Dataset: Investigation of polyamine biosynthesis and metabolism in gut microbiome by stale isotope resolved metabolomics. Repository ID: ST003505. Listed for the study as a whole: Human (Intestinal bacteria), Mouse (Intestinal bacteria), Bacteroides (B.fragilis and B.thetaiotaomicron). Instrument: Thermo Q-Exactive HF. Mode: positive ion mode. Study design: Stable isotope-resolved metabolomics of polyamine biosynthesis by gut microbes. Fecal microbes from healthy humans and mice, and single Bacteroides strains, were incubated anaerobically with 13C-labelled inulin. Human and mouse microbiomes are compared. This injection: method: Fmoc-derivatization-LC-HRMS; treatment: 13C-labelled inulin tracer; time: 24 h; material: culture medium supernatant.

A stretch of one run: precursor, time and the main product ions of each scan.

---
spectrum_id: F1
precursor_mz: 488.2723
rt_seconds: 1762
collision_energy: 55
mass_to_charge: [103.5951,187.9582,313.0924,55.2801,50.3406]
relInt: [100.0,99.3,97.4,78.1,73.1]

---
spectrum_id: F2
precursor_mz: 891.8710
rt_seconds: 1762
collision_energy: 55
mass_to_charge: [163.0766,296.1021,84.5183,140.2009,134.5294,181.6740,195.2850,170.5185,99.8936,87.6597]
relInt: [100.0,95.9,94.5,93.9,92.6,88.1,86.9,84.1,79.9,79.0]

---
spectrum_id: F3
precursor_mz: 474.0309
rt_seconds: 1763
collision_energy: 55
mass_to_charge: [316.4349,90.5828,282.5120,179.2898,284.0347,326.1782,104.6893,50.6087,58.0005]
relInt: [100.0,87.9,87.0,85.2,84.6,81.2,73.9,65.7,63.9]

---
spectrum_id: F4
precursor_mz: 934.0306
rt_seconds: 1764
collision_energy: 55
mass_to_charge: [565.1102,284.7120,103.1361,75.8757]
relInt: [100.0,76.9,74.2,69.6]

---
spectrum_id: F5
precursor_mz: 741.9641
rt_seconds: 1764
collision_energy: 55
mass_to_charge: [679.6018,376.7932,625.8934,227.0506,169.8165,195.9496,74.8991]
relInt: [100.0,99.3,96.2,90.3,88.0,87.1,73.1]

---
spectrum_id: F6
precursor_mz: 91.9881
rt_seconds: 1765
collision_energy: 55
mass_to_charge: [72.3074,87.0288,59.1110,54.1761]
relInt: [100.0,95.4,80.6,70.3]

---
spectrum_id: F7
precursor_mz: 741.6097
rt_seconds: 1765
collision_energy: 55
mass_to_charge: [497.4566,471.0167,584.8581,74.0446,91.9881,117.9246,52.9546]
relInt: [100.0,92.6,90.0,83.9,79.5,77.8,72.8]

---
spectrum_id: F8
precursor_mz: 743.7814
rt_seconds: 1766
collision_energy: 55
mass_to_charge: [225.5228,504.5359,157.9677,63.1438,59.6579,59.6117]
relInt: [100.0,96.7,92.9,90.5,84.4,83.8]

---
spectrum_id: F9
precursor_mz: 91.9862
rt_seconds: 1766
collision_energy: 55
mass_to_charge: [60.9512,64.9660,54.0252,54.0089]
relInt: [100.0,99.2,95.6,88.1]

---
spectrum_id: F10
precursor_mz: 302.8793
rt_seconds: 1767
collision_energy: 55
mass_to_charge: [138.8090,90.6007,274.6015,58.0101,97.2074,88.7398,150.6300,50.2370,51.8732]
relInt: [100.0,90.4,85.9,79.5,79.2,79.1,77.5,73.3,66.9]

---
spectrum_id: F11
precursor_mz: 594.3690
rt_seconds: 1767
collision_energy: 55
mass_to_charge: [471.9507,409.0759,396.0106,70.0408]
relInt: [100.0,95.8,81.4,72.3]

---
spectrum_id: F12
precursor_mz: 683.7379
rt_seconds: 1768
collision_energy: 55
mass_to_charge: [504.1174,471.8682,165.5605,232.8688,83.2920,64.6641,79.8066,58.6852,68.7075]
relInt: [100.0,94.6,93.2,86.2,80.3,74.8,70.6,66.5,61.6]

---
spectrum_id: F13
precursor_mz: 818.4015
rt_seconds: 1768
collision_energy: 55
mass_to_charge: [811.1873,316.6841,190.2342,335.7647]
relInt: [100.0,94.4,75.9,74.8]

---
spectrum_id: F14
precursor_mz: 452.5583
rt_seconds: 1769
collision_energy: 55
mass_to_charge: [123.5679,82.5548,73.5192,440.8695,186.3010,261.2890,290.3820,141.2980]
relInt: [100.0,97.1,95.0,94.5,91.8,86.1,85.4,79.4]

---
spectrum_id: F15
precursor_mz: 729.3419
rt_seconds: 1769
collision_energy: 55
mass_to_charge: [682.8613,373.0722,91.9894,92.1042,52.0722,56.0533]
relInt: [100.0,97.7,83.6,77.4,69.2,68.4]

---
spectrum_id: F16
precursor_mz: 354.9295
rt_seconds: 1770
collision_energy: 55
mass_to_charge: [173.3349,251.4819,61.5005,111.2047,89.7582,90.1408,65.8044,77.9122]
relInt: [100.0,95.6,93.9,89.4,89.1,83.2,78.4,77.2]

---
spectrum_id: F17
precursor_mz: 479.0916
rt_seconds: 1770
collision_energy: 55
mass_to_charge: [232.6286,214.4113,292.1372,150.1965,72.2510,77.5275,120.6607,51.7146]
relInt: [100.0,94.0,93.8,93.2,84.5,81.5,79.3,78.7]

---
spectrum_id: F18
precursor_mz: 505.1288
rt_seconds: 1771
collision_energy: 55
mass_to_charge: [399.4022,290.2654,75.9416,85.0734]
relInt: [100.0,91.5,91.2,88.3]

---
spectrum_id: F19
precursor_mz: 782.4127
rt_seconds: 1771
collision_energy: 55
mass_to_charge: [598.2410,216.1428,238.2764,338.1889,241.8184]
relInt: [100.0,91.8,89.6,89.1,87.3]

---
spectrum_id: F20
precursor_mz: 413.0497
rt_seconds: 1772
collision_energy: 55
mass_to_charge: [352.4730,149.6001,186.8013,194.4901,144.5829,68.2470,79.2669]
relInt: [100.0,87.9,83.6,77.3,76.6,67.9,65.9]

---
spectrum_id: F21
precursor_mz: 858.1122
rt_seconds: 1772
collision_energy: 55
mass_to_charge: [193.8419,722.8185,590.1822,105.1455,755.9512,788.1489]
relInt: [100.0,92.1,86.1,81.4,80.5,79.1]

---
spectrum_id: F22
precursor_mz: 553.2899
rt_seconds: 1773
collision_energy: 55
mass_to_charge: [367.1862,124.9120,436.9520,53.9247]
relInt: [100.0,89.3,86.5,77.7]

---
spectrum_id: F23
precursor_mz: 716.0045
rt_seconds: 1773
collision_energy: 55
mass_to_charge: [384.9763,91.1350,184.6904,95.1387,66.2939,73.1994,73.3649,65.1705,50.5640]
relInt: [100.0,95.0,86.6,84.3,76.3,74.1,73.3,70.8,67.2]

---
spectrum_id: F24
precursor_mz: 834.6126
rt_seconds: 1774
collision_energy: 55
mass_to_charge: [699.3981,100.9575,662.2642,655.9083,556.5978,122.9266,260.0994,389.6886,77.1027]
relInt: [100.0,91.8,90.8,90.8,89.1,84.5,82.7,81.1,74.9]

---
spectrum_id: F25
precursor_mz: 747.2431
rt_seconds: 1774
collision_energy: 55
mass_to_charge: [157.4398,156.5691,63.6836,72.5276,74.2501]
relInt: [100.0,97.4,91.5,72.2,71.7]

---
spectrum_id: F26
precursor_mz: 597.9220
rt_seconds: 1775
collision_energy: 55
mass_to_charge: [477.3505,283.5093,85.3772,71.8140,50.0824]
relInt: [100.0,93.3,86.1,82.1,73.4]

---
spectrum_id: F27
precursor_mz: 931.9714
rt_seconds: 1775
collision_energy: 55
mass_to_charge: [903.2344,729.8571,780.7728,151.9041]
relInt: [100.0,96.4,94.3,84.3]

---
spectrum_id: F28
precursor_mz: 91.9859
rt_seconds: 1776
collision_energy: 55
mass_to_charge: [72.2632,67.9217,67.1876]
relInt: [100.0,90.6,81.0]

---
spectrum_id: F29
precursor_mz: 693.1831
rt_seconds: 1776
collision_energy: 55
mass_to_charge: [85.7952,70.6293]
relInt: [100.0,98.2]

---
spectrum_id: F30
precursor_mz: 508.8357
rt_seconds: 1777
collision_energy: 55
mass_to_charge: [70.4177,74.5771,51.9765]
relInt: [100.0,90.0,89.9]

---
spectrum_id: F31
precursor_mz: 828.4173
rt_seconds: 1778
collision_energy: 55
mass_to_charge: [316.8261,258.7710,176.3072,219.8117,144.2949]
relInt: [100.0,96.0,91.0,85.7,79.8]

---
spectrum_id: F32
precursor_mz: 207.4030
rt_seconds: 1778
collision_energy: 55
mass_to_charge: [91.4242,116.1377,161.6101,75.7361,97.1846,91.9142]
relInt: [100.0,94.3,91.7,87.5,85.1,76.2]

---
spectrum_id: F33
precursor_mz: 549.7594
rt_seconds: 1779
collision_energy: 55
mass_to_charge: [95.8914,294.0840,191.2465,102.0610,91.8641]
relInt: [100.0,98.9,94.2,86.6,83.7]

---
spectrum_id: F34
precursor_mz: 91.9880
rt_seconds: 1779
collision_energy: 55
mass_to_charge: [82.3602,88.9506,57.4745,63.0756]
relInt: [100.0,92.5,80.5,74.4]

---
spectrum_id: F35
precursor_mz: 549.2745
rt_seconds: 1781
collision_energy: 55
mass_to_charge: [339.9798,137.3804,106.1479,100.6657,111.7338,238.9415,75.2567,65.9458]
relInt: [100.0,93.2,92.3,87.0,84.5,83.2,78.4,77.9]

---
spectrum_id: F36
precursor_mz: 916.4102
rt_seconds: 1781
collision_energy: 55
mass_to_charge: [853.4395,528.4075,64.9083,64.0976]
relInt: [100.0,84.4,71.6,70.8]

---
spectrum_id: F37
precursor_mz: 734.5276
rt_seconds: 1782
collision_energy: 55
mass_to_charge: [574.8922,231.1436,127.3476,98.6409,293.4198,67.7876,63.2627,84.0635,209.5864,72.7964]
relInt: [100.0,99.0,94.2,93.1,90.6,88.1,79.7,79.1,77.3,76.2]

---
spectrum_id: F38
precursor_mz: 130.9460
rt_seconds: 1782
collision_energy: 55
mass_to_charge: [84.9837,107.8149,67.7498,51.0891,84.0906,51.4982]
relInt: [100.0,90.6,89.0,84.8,82.7,74.3]

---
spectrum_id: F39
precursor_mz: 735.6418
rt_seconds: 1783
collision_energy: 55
mass_to_charge: [105.6578,531.7015,734.0240,133.3754,81.2741,222.4310,159.5303,99.6619,335.2580,67.5744]
relInt: [100.0,96.9,94.8,84.5,80.8,77.6,76.5,76.3,72.9,70.4]

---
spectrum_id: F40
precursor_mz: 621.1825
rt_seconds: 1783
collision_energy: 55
mass_to_charge: [380.2794,158.8579,275.9995,315.9413,51.0152]
relInt: [100.0,80.7,80.2,78.0,53.6]

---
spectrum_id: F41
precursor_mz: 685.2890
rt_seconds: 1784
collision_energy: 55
mass_to_charge: [375.7985,658.9601,325.3871,430.1861,587.8318,680.1589,109.8994,93.0693]
relInt: [100.0,95.3,87.5,85.5,84.3,82.5,79.3,74.2]

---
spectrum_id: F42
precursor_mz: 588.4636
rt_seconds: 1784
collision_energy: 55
mass_to_charge: [388.0004,246.8692,78.9770,68.0875,149.9606]
relInt: [100.0,88.9,78.4,73.7,71.3]

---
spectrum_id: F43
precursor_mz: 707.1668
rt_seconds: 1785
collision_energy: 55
mass_to_charge: [124.9161,268.4932,176.4401,52.7976,297.7518,161.4090,51.1420,52.0819]
relInt: [100.0,98.5,97.2,91.9,88.4,88.0,86.2,80.6]

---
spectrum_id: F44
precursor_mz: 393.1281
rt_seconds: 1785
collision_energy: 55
mass_to_charge: [364.7653,120.8874,77.1035,81.9441]
relInt: [100.0,99.0,92.0,90.0]

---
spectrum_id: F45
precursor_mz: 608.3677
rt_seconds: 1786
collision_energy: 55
mass_to_charge: [347.1489,557.4437,266.8614,243.9294,69.9631]
relInt: [100.0,83.8,81.2,74.7,63.8]

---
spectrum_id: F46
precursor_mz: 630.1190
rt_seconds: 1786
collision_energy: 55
mass_to_charge: [235.8555,439.9401,172.7869,248.9821,392.3144,247.2991,93.0685]
relInt: [100.0,85.8,81.5,80.3,79.8,79.3,76.5]

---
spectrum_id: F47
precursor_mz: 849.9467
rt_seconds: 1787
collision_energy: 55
mass_to_charge: [813.7219,443.0122,549.0239,89.1037,208.8745,171.9256]
relInt: [100.0,94.5,88.8,81.1,79.7,78.2]

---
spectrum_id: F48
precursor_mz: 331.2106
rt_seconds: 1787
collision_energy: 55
mass_to_charge: [148.0188,150.0553,326.1654,161.0925,98.1260,98.1191,92.0532,75.9903]
relInt: [100.0,93.5,85.0,79.7,78.0,72.9,65.8,63.4]

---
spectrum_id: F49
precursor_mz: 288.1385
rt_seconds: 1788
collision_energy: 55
mass_to_charge: [99.4934,251.7290,104.7028,81.4313,162.2277,160.5937,116.0609,69.5421,63.8342,63.7885]
relInt: [100.0,95.7,94.0,92.4,83.2,82.9,80.1,79.8,79.5,78.2]

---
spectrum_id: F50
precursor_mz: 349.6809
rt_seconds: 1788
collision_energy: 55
mass_to_charge: [226.2243,99.0276,85.0289,227.9238,53.0485,59.0533]
relInt: [100.0,96.8,89.6,85.1,76.0,75.7]

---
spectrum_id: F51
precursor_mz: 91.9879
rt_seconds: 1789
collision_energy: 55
mass_to_charge: [52.6169,75.1040,52.9140,55.3350,52.4114,53.7781]
relInt: [100.0,95.2,84.1,84.1,81.3,76.1]

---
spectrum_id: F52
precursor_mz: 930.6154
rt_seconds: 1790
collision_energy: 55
mass_to_charge: [290.9650,165.8101,265.3050,321.7313,223.0491]
relInt: [100.0,98.7,97.5,94.8,90.1]

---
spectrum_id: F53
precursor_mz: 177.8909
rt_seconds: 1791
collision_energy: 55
mass_to_charge: [56.6716,76.4769,69.9375]
relInt: [100.0,92.1,91.2]

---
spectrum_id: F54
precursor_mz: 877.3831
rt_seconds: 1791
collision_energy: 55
mass_to_charge: [269.7263,388.1896,364.7663,231.0892,359.0319,65.9691,78.0351]
relInt: [100.0,90.5,83.5,82.5,77.2,73.7,67.1]

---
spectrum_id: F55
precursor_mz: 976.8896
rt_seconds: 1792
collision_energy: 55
mass_to_charge: [815.1168,425.9268,476.8347,68.0828,217.0341,156.0412,111.9713,184.1119,248.2320,510.3469]
relInt: [100.0,93.7,83.5,76.0,75.9,73.4,71.3,70.7,69.1,68.8]

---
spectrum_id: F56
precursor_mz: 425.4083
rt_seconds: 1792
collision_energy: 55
mass_to_charge: [276.6741,325.4543,272.4764,72.5364,249.5539,61.0602,85.1478]
relInt: [100.0,92.3,83.5,79.4,79.2,79.1,75.5]

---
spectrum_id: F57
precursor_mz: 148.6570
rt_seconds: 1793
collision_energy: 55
mass_to_charge: [130.5969,127.1679,120.6056,139.3069,79.3272,56.9687,61.1358,75.2823,146.2375]
relInt: [100.0,91.9,91.3,87.0,77.6,77.6,77.3,75.5,75.3]

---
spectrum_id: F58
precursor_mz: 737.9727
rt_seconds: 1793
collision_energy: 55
mass_to_charge: [229.2404,489.8272,548.5858,61.0295]
relInt: [100.0,94.4,92.3,76.6]

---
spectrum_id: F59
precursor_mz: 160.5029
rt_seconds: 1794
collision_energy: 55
mass_to_charge: [158.8849,65.2837,89.0964,65.3469,86.0475,55.7109,60.4110]
relInt: [100.0,92.5,87.8,81.7,77.8,76.3,70.3]

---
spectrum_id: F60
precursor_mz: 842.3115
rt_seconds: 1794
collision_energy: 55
mass_to_charge: [629.7397,169.0212,166.9378,72.0682,791.4544,207.8273,159.1711,85.9462]
relInt: [100.0,94.3,92.6,88.1,83.6,82.6,80.4,71.1]
